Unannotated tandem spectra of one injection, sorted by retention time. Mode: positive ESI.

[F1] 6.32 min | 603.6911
strong (>30%): 321.174 339.183
medium (5-30%): 289.147 290.150 307.158 319.224 322.176 325.167 340.187
weak (<5%): 198.084 305.207 306.210 309.171 320.226 327.189 334.269 341.195

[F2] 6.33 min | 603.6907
strong (>30%): 321.173 339.185
medium (5-30%): 289.147 307.157 322.177 340.187
weak (<5%): 290.150 305.209 308.156 319.222 323.172 325.166 327.192

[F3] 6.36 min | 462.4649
strong (>30%): 125.015 147.079 157.064 177.090 250.177 327.189 340.225 377.195 395.172 395.246 402.222 426.259
medium (5-30%): 92.057 164.105 199.095 221.197 241.109 335.106 362.229 394.236 404.224 460.346

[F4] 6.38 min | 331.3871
strong (>30%): 53.012 119.085 123.118 128.891 134.919 149.093 158.052 163.114 227.044 228.142 229.744 243.161 260.708 264.147 273.144 279.168 280.163 313.158 317.174 322.176 329.071 329.862

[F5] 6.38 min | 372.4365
strong (>30%): 160.074
medium (5-30%): 105.063 121.065 131.067 134.097 143.140 147.088 161.121 162.095 164.110 167.154 181.162 195.141 223.077 227.129 228.129 249.039 335.139 342.242 354.265 355.269 370.355

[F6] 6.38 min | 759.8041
strong (>30%): 632.329 633.333
medium (5-30%): 237.091 244.068 268.096 274.141 291.152 314.886 323.177 369.213 438.079 448.290 503.231 535.280 562.237 589.542 634.335 646.406 694.333 726.409 730.140 738.461

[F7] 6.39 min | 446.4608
strong (>30%): 145.099 148.081 171.116 179.140 204.962 239.003 244.124 277.224 286.974 288.317 315.207 318.228 322.187 359.275 375.161 388.194 389.161 420.151 431.288 431.354 443.329 443.748

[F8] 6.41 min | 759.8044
strong (>30%): 632.332 633.337
medium (5-30%): 144.989 268.089 274.140 331.226 369.209 398.882 524.229 525.225 634.331 645.359 646.346
weak (<5%): 186.091 285.158 286.106 350.187 397.246 416.225 436.128 524.696 528.270

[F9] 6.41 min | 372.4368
strong (>30%): 159.089 160.076 177.099 227.127 331.222 353.258
medium (5-30%): 133.086 135.083 139.080 143.072 158.094 161.079 172.075 178.125 209.124 212.197 312.237 331.253 332.231 333.157 370.248 370.340

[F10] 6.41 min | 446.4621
strong (>30%): 147.042 150.095 155.057 163.992 181.090 185.101 201.123 207.144 210.112 238.121 264.937 290.128 308.892 333.204 347.018 350.139 363.154 405.105 406.183 428.133 429.246 444.059

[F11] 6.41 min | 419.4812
strong (>30%): 95.089 118.082 120.075 142.062 151.091 152.010 164.117 200.097 212.197 239.875 251.929 284.915 293.143 293.176 298.889 306.936 333.168 334.673 361.038 368.886 391.285 405.137

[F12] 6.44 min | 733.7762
strong (>30%): 181.122 206.146 218.114 219.126 228.100 243.938 246.113 262.139 276.162 331.204 332.951 371.271 419.191 426.265 428.306 458.995 469.268 486.289 634.345 692.348 708.338 709.456

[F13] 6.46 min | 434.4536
strong (>30%): 432.225
medium (5-30%): 132.077 161.131 176.070 193.101 205.061 215.897 234.058 252.128 277.151 290.891 293.172 313.165 331.220 352.021 364.927 374.221 393.197 396.158 398.290 411.239 418.208

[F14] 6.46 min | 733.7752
strong (>30%): 131.084 203.100 206.151 216.154 218.120 228.102 246.110 248.163 252.158 262.149 268.090 288.909 289.152 331.203 359.191 373.209 374.227 426.260 583.365 634.349 635.346 705.249

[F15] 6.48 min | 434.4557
strong (>30%): 164.076 167.074 183.098 225.105 237.063 277.114 277.144 323.273 347.181 359.215 385.185 388.202 388.288 388.692 395.238 411.205 416.306 432.165 432.228 432.872
medium (5-30%): 150.085 416.257

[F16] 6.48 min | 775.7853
strong (>30%): 247.130 279.198 280.110 329.131 331.225 332.224 375.256 392.234 426.254 448.223 449.260 464.270 467.267 572.860 639.757 648.298 650.295 661.343 745.440 755.261 772.492 773.495

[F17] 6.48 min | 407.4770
strong (>30%): 331.222
medium (5-30%): 155.022 161.083 162.985 212.113 251.011 257.119 275.210 293.977 332.229 353.187 363.160 378.225 388.303 388.702 390.204 397.692 398.711 404.228 405.259
weak (<5%): 150.061 304.137

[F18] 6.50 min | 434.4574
strong (>30%): 163.013 178.196 210.083 213.047 220.139 239.154 247.111 309.137 318.146 331.282 347.184 350.212 371.278 388.723 393.188 402.175 405.169 405.253 411.202 412.216 430.710 432.227

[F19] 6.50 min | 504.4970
strong (>30%): 95.052 105.031 107.090 107.965 131.084 149.077 167.025 175.075 203.043 208.130 220.032 243.099 244.168 260.217 286.156 296.089 331.218 373.294 426.258 446.245 464.214 479.112

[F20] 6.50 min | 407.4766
strong (>30%): 331.221
medium (5-30%): 107.047 107.086 141.129 152.034 152.120 166.014 176.073 192.090 228.052 229.057 273.144 313.165 321.160 332.229 381.142 388.199 388.701 389.194 397.204 398.220 405.268

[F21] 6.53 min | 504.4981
strong (>30%): 104.060 121.084 133.064 135.082 160.082 176.926 178.050 189.079 189.167 193.147 209.138 233.079 261.180 359.145 385.247 407.209 437.150 438.190 452.317 501.343 502.280 502.371

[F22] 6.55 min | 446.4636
strong (>30%): 410.266 444.229

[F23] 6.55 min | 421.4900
strong (>30%): 168.056 169.041 392.234
medium (5-30%): 93.087 128.058 133.062 145.101 150.097 165.087 167.823 171.115 179.066 186.065 187.073 227.139 250.170 251.121 266.197 326.220 389.220 393.239 419.272

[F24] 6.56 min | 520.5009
strong (>30%): 93.031 167.069 177.133 188.104 189.112 211.096 213.076 226.016 247.205 249.151 263.093 265.941 310.190 365.230 388.212 389.169 479.865 503.306 503.346 510.599 513.678 517.288

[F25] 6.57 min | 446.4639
strong (>30%): 133.063

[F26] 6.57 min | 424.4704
strong (>30%): 169.040 392.235 393.237
medium (5-30%): 168.057 171.037 186.066 188.065 394.231 395.234 422.283
weak (<5%): 108.085 121.100 133.065 134.072 141.048 150.094 170.046 185.992 187.066 227.136 268.113 339.080

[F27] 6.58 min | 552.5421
strong (>30%): 314.166 318.202 352.167 492.242
medium (5-30%): 135.113 157.078 202.114 205.144 224.133 273.153 278.145 290.917 319.200 329.188 346.199 380.179 381.165 428.262 482.808 494.251 505.665 539.468

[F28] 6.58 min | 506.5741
strong (>30%): 142.943 156.072 159.074 208.094 249.038 279.184 291.213 324.193 342.154 370.171 378.184 381.204 384.232 389.209 408.161 423.223 433.219 446.152 471.335 496.859 499.701 504.257

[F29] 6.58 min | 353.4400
strong (>30%): 117.040 132.982 156.094 165.092 178.002 209.144 218.918 228.124 245.010 264.833 271.184 277.008 279.196 287.129 295.158 313.168 322.990 325.193 329.148 337.254 351.218 351.252

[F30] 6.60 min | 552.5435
strong (>30%): 318.203 492.249 493.257 494.249
medium (5-30%): 226.948 286.182 314.171 315.181 319.205 345.197 346.197 350.149 352.166 354.161 354.196 381.164 385.265 387.272 428.274 495.253 549.363 550.316

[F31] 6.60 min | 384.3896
strong (>30%): 107.086 144.077 147.119 151.164 167.066 173.133 178.122 206.176 216.095 222.144 240.154 249.151 260.145 279.068 296.160 303.276 307.668 319.190 370.071 381.288 382.249 382.278

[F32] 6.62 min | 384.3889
strong (>30%): 91.054 138.098 149.131 158.059 167.025 173.969 183.127 205.098 205.158 319.164 325.207 331.299 339.223 358.146 368.152 382.152 382.271 382.762
medium (5-30%): 160.951 178.116 304.987 382.342

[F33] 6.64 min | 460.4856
strong (>30%): 109.973 142.089 160.073 182.079 207.180 220.174 222.117 225.096 226.118 235.210 238.099 265.286 280.752 302.221 347.080 364.116 372.179 380.231 384.278 395.134 430.294
medium (5-30%): 208.098

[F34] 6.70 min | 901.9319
strong (>30%): 462.238 464.235
medium (5-30%): 463.241 465.239

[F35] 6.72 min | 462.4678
strong (>30%): 462.240
weak (<5%): 462.943

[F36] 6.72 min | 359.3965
strong (>30%): 133.071 150.096 151.150 176.128 179.135 220.943 243.148 254.008 280.102 293.212 295.157 313.161 321.244 340.187 344.258 345.296

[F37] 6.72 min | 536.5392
strong (>30%): 115.057 119.084 143.145 150.087 155.091 162.102 177.050 205.119 217.084 329.173 340.271 343.203 393.191 437.224 454.270 457.309 474.263 500.297 502.085 505.101 507.344 518.259

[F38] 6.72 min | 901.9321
strong (>30%): 462.238
medium (5-30%): 463.242 464.236 465.239

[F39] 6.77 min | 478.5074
strong (>30%): 442.292
medium (5-30%): 164.105 443.296 444.298
weak (<5%): 107.047 165.090

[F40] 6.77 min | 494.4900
strong (>30%): 97.036 148.083 170.033 176.065 187.060 209.215 212.045 234.791 288.922 294.890 357.216 377.223 418.215 418.300 433.255 458.262 459.282 492.271
medium (5-30%): 169.101 222.120 356.913 451.364

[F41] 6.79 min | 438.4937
strong (>30%): 143.087 147.082 183.055 185.041 205.137 247.082 259.125 267.119 288.928 296.166 301.192 359.205 406.251 408.244 409.248
medium (5-30%): 148.074 181.084 184.070 203.145 368.266 376.277 395.248

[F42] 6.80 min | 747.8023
strong (>30%): 382.270 634.343
medium (5-30%): 125.101 154.082 216.926 239.107 276.158 289.202 291.191 311.122 333.206 383.179 383.272 390.410 391.257 399.197 464.229 478.266 480.278 535.260 587.271 635.346

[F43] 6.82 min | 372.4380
strong (>30%): 91.050 107.085 117.070 145.065 147.080 148.114 162.088 163.076 164.108 194.119 217.143 238.126 258.148 272.157 307.210 312.226 322.215 328.079 340.225 341.228 342.238 370.122

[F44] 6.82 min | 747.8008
strong (>30%): 382.270 383.275 384.276 634.347 635.345
medium (5-30%): 119.084 169.052 234.094 258.101 268.087 276.153 371.226 381.180 389.260 390.221 514.286 524.230 537.290 633.350 636.353 637.356 703.431

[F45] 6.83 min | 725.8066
strong (>30%): 208.170 218.116 262.145 331.198 372.245 382.272 472.281 490.281 491.297 697.449
medium (5-30%): 109.102 175.112 226.177 228.100 329.273 359.197 360.202 360.287 453.247 584.372 688.888 698.456

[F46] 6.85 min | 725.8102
strong (>30%): 208.169 218.116 246.112 262.141 331.199 361.294 490.289 491.293 697.459
medium (5-30%): 95.085 222.179 247.114 250.179 329.262 330.269 332.201 359.193 362.294 372.251 382.269 472.283 698.460

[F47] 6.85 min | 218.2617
strong (>30%): 96.989 105.069 122.095 131.029 133.974 135.888 148.073 149.026 158.958 164.017 182.970 184.108 184.143 184.184 185.143 188.841 193.117 195.068 200.116 202.068 209.127 209.215

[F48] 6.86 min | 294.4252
strong (>30%): 134.106 160.133 189.164 212.199
medium (5-30%): 102.088 105.089 123.115 130.077 156.137 161.138 164.155 179.185 182.155 184.168 219.218 224.200 238.212 240.108 274.223 274.298 276.173 279.237

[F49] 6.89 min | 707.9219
strong (>30%): 382.272
medium (5-30%): 348.287 349.290 383.275
weak (<5%): 384.277

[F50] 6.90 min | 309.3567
strong (>30%): 265.110 307.225
medium (5-30%): 87.957 147.029 149.133 166.123 173.122 201.097 206.931 216.086 221.152 222.150 244.036 247.085 255.074 260.119 280.268 284.139 289.182 300.158

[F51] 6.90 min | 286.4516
strong (>30%): 111.116 112.118 121.099 127.072 133.101 135.126 139.106 147.115 151.071 153.068 161.139 169.128 177.161 179.137 185.997 190.172 217.199 220.102 235.204 245.181 263.254 284.335

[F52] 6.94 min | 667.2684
strong (>30%): 414.300 451.283 451.786 452.247 453.250
medium (5-30%): 149.131 150.091 191.176 233.189 234.191 294.277 326.305 327.308 348.288 382.272 383.276 415.305 432.310 433.313 452.782 454.254 470.262

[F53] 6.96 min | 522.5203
strong (>30%): 454.294
medium (5-30%): 436.283 437.280 455.296 456.291 458.261 476.276 477.281 520.280
weak (<5%): 470.332

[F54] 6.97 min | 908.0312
strong (>30%): 454.294 455.296 458.264 476.275
medium (5-30%): 414.297 436.279 456.298 459.267 460.271 477.275
weak (<5%): 187.103 194.055 426.237 431.272 437.231 437.284 452.249 453.244 471.268 478.274 479.280 522.256

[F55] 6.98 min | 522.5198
strong (>30%): 454.293 455.294
medium (5-30%): 115.108 194.056 436.285 437.281 458.264 476.273 477.279 489.332 490.238 492.239 497.473 520.280

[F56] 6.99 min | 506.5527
strong (>30%): 292.186
medium (5-30%): 115.113 131.081 132.090 137.095 145.100 157.077 158.108 195.141 220.131 268.297 281.235 293.196 336.095 346.276 355.150 400.152 411.733 424.359 452.231 462.318 504.286

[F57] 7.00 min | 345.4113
strong (>30%): 118.064 121.066 141.125 155.101 184.191 187.106 195.176 197.210 200.121 201.023 201.130 240.230 245.227 281.108 304.253 342.336 343.242 343.327

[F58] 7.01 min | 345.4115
strong (>30%): 123.112 133.100 137.092 151.110 152.114 152.146 154.091 159.123 173.090 173.132 248.114 265.242 271.009 272.179 286.298 302.080 309.274 327.202 343.225

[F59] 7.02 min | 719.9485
strong (>30%): 348.286 349.284 394.289
medium (5-30%): 159.045 162.017 173.090 222.870 347.275 367.276 382.273 394.429 394.764 395.303 398.263 452.262 473.312 526.256 542.259 643.420 649.967 653.019 717.449

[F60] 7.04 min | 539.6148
strong (>30%): 144.043 161.132 279.179 310.924 318.260 330.201 334.073 335.143 341.140 373.172 387.215 413.356 417.111 437.139 460.253 471.163 491.301 498.498 521.242 522.433 536.274 537.349

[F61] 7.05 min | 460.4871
strong (>30%): 49.991 125.094 133.096 146.094 174.099 175.148 204.098 249.153 259.140 265.939 266.062 287.193 300.919 312.220 325.212 347.223 395.314 442.329 457.304 458.255 458.314 458.367

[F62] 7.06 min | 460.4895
strong (>30%): 125.103 347.219 348.216 433.270 457.303 458.240 458.305
medium (5-30%): 119.086 191.017 236.204 257.082 276.208 277.218 315.192 321.923 350.802 358.084 362.234 371.264 427.360 454.662 457.249

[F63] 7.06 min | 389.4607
strong (>30%): 115.054 131.070 132.083 136.036 176.991 177.100 180.102 223.167 252.948 309.212 320.921 322.230 358.231 366.876 370.283 371.237 387.305

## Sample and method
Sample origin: Cyanobacteria
MS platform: maXis
Preparation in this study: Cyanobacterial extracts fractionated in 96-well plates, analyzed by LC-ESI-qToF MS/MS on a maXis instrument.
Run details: method: LC-ESI-qToF MS/MS, maXis
Data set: Cyanobacteria
